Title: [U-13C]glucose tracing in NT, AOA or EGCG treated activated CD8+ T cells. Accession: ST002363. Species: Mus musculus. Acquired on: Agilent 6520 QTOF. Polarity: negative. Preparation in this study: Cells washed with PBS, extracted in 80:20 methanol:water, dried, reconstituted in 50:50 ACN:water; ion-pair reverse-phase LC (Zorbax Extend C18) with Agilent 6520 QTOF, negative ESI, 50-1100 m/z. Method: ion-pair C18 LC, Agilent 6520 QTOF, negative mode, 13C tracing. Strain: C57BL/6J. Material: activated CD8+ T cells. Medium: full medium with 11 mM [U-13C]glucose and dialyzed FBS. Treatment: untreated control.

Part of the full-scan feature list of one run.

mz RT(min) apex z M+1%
272.959 8.32 6.1e4 1 29
262.929 8.32 6.0e3 - -
114.989 8.33 1.1e4 1 16
160.976 8.34 9.8e3 - -
278.925 8.34 4.9e3 - -
210.951 8.35 5.6e3 - -
146.938 8.44 4.8e3 1 8
550.087 8.45 8.4e3 1 53
190.928 8.45 4.9e3 - -
288.936 8.47 9.3e3 1 19
418.893 8.47 5.0e3 1 26
174.956 8.51 1.1e5 - -
434.872 8.51 3.7e4 - -
304.914 8.52 7.7e4 1 7
564.829 8.52 1.9e4 - -
694.787 8.52 8.8e3 1 19
310.880 8.53 6.9e3 - -
130.966 8.54 7.0e3 - -
502.858 8.54 4.8e3 - -
440.840 8.57 5.2e3 - -
226.927 8.61 4.6e3 - -
320.886 8.74 5.0e3 - -
372.901 8.74 4.9e3 - -
282.936 9.18 5.0e3 - -
552.973 9.34 5.1e3 - -
154.974 9.35 1.8e4 - -
256.955 10.46 1.9e4 1 10
248.961 10.46 1.5e4 - -
274.960 10.48 1.6e4 - -
206.973 10.48 1.1e5 1 5
180.973 10.48 1.0e5 - -
136.983 10.49 4.7e3 - -
